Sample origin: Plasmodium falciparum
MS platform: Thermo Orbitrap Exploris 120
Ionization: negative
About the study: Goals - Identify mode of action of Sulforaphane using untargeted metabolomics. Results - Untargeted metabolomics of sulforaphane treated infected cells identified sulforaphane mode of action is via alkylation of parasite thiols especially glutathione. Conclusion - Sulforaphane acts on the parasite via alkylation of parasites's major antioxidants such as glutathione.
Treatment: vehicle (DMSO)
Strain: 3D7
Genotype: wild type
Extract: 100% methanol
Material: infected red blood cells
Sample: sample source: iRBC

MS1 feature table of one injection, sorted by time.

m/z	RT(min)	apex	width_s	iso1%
210.863	0.04	2.4e5	4	-
205.832	0.04	7.1e4	15	-
132.868	0.30	1.6e5	6	-
210.863	0.30	1.0e5	8	-
585.204	0.30	9.6e4	5	-
114.936	0.38	2.8e5	5	-
114.936	0.47	2.8e5	8	-
114.936	0.61	2.8e5	6	-
114.936	0.73	2.5e5	5	-
114.936	0.83	2.6e5	6	-
114.936	1.05	2.8e5	19	-
94.981	1.20	4.8e5	10	-
114.936	1.22	2.5e5	9	-
253.086	1.22	9.6e4	24	-
114.936	1.37	2.4e5	5	-
165.041	1.46	2.3e5	21	-
114.936	1.47	2.6e5	6	-
114.936	1.54	2.3e5	4	-
94.981	1.60	6.7e5	19	-
165.041	1.73	2.2e5	17	-
94.981	1.83	7.6e5	16	-
94.981	1.95	6.7e5	6	-
194.906	1.96	6.5e4	25	-
94.981	2.02	6.8e5	4	-
114.936	2.04	2.3e5	15	-
94.981	2.09	6.7e5	8	-
198.954	2.13	9.9e4	102	-
94.981	2.21	7.1e5	5	-
276.932	2.21	8.1e4	50	-
85.725	2.27	1.0e5	5	-
663.426	2.30	1.8e5	13	39
819.520	2.30	9.8e4	19	58
793.503	2.32	6.0e5	11	52
797.535	2.32	4.9e5	12	47
821.535	2.32	3.3e5	11	48
759.519	2.32	3.1e5	14	-
761.535	2.32	2.0e5	12	39
677.443	2.32	1.4e5	11	45
791.488	2.32	1.3e5	11	55
85.501	2.32	1.2e5	10	-
741.472	2.32	9.8e4	9	-
691.457	2.32	8.7e4	11	39
85.837	2.32	8.3e4	11	-
719.487	2.33	4.9e5	12	45
83.058	2.33	2.6e5	13	-
85.949	2.33	2.4e5	11	-
85.725	2.33	2.0e5	9	-
82.834	2.33	1.6e5	11	-
757.504	2.33	1.5e5	8	-
86.061	2.33	9.9e4	11	-
777.556	2.33	7.8e4	17	-
803.509	2.33	6.9e4	12	53
917.642	2.33	6.3e4	8	-
473.282	2.35	2.0e5	8	31
489.277	2.35	1.8e5	9	34
465.304	2.35	1.5e5	14	38
83.170	2.35	1.1e5	12	-
832.512	2.35	7.6e4	18	-
787.513	2.35	6.8e4	8	-
441.203	2.36	3.4e5	10	24
733.503	2.36	2.8e5	16	41
883.534	2.36	1.5e5	14	62
857.519	2.36	1.4e5	18	-
831.503	2.38	6.3e4	10	-
861.550	2.39	4.9e5	20	-
859.535	2.39	2.2e5	16	49
885.550	2.39	1.9e5	14	59
807.502	2.39	8.4e4	23	-
776.554	2.41	2.3e5	25	-
858.522	2.41	7.7e4	16	-
863.566	2.42	6.1e5	24	61
835.534	2.42	5.8e5	20	73
782.498	2.42	2.2e5	19	51
833.518	2.42	1.5e5	24	-
758.499	2.42	1.2e5	15	-
808.514	2.44	4.5e5	18	48
834.529	2.44	3.7e5	19	-
838.561	2.44	1.8e5	12	-
806.498	2.44	1.5e5	12	-
339.200	2.45	4.6e5	30	-
114.936	2.45	4.3e5	73	-
862.554	2.45	2.6e5	23	-
837.548	2.45	2.1e5	17	-
1003.689	2.45	6.6e4	9	-
784.514	2.47	3.6e5	24	60
911.566	2.47	8.6e4	20	62
404.761	2.47	7.0e4	12	-
777.521	2.48	4.9e5	21	51
791.537	2.48	2.6e5	16	-
283.255	2.48	1.3e5	8	-
989.673	2.48	7.1e4	10	-
173.082	2.48	6.4e4	11	-
511.304	2.50	8.0e5	32	-
738.509	2.50	7.1e5	35	-
763.506	2.50	5.9e5	28	-
736.493	2.50	5.1e5	29	-
787.533	2.50	5.0e5	26	-
764.527	2.50	4.9e5	32	-
712.493	2.50	4.4e5	37	-
760.513	2.50	4.2e5	21	52
